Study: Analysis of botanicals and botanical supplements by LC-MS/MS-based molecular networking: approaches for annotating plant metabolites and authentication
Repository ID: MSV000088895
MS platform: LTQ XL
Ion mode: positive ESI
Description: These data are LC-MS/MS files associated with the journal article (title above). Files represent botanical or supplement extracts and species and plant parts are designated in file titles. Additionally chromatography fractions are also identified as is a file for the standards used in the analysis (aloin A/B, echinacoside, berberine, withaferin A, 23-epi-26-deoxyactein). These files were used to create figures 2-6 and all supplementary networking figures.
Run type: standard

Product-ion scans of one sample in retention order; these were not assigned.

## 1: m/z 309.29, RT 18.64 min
122.97 170
137.01 151
165.31 144
179.00 490
193.06 318
205.18 124
207.13 222
221.08 244
235.09 332
237.07 111
249.10 446
251.22 752
252.22 108
263.16 263
273.11 155
277.36 104
291.11 999
308.92 140

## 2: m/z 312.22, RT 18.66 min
122.99 226
166.94 164
167.55 140
176.99 140
181.10 157
214.02 192
237.15 349
238.13 344
250.18 141
252.14 228
253.18 483
265.07 227
266.13 210
268.21 281
269.15 140
293.19 999
294.07 929
312.29 347

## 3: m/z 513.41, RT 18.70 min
241.15 138
261.20 155
267.22 240
295.15 426
309.14 132
311.34 143
323.24 192
325.15 197
383.21 284
425.34 139
439.37 282
441.25 999
442.41 209
453.60 159
455.76 148
467.12 124
495.35 247
513.45 365

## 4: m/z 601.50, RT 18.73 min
251.35 42
253.29 44
293.23 44
311.27 98
321.26 194
339.23 237
377.32 38
395.31 40
415.46 120
433.41 330
439.33 83
451.36 999
469.41 878
471.35 379
565.47 97
571.37 38
583.39 583
601.68 119

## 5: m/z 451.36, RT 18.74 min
293.27 44
295.23 42
311.20 57
313.24 40
319.19 54
321.31 140
337.31 114
339.30 39
363.35 62
365.28 31
375.33 40
377.45 35
391.29 35
393.34 104
397.37 31
405.43 31
415.32 182
433.30 999

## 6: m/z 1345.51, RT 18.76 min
623.52 251
624.56 205
683.48 999
684.47 852

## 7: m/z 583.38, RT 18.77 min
255.15 75
273.31 39
311.21 150
337.30 71
359.40 47
375.37 51
377.31 44
387.42 44
397.47 37
405.34 313
415.52 245
433.41 999
451.40 888
469.54 42
471.44 40
509.52 39
547.46 63
565.41 358

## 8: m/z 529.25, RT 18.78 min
266.99 304
303.42 214
304.44 307
311.33 314
365.39 290
369.35 217
381.38 306
385.47 215
396.31 856
433.39 289
451.26 999
455.36 372
457.48 286
469.32 388
474.42 260
492.62 437
510.36 322
511.49 474

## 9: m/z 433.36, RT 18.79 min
223.17 110
237.15 99
251.15 103
253.27 99
293.29 127
295.41 107
319.31 236
323.29 126
335.40 100
337.25 129
345.45 122
347.34 104
357.55 95
359.37 156
375.36 183
403.49 118
405.38 141
415.48 999

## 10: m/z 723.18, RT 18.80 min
381.45 253
421.18 421
437.46 389
501.11 235
553.12 273
558.67 264
560.42 534
605.88 252
608.81 441
651.78 306
658.54 287
659.43 305
663.49 999
664.75 354
665.38 371
687.54 422
704.51 460
705.50 288

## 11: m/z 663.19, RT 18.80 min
338.32 39
365.41 65
366.36 120
382.41 42
393.31 42
394.33 102
415.50 31
416.38 105
433.42 112
434.45 419
451.30 257
452.38 999
469.44 120
470.39 275
566.50 47
584.40 405
602.38 139
644.32 84

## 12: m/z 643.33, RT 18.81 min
293.30 194
295.25 112
311.25 354
313.33 95
319.26 66
321.38 101
329.17 61
337.23 55
339.36 65
397.34 76
415.35 316
433.40 999
443.25 55
451.33 636
461.39 142
565.47 79
583.38 317
601.39 93
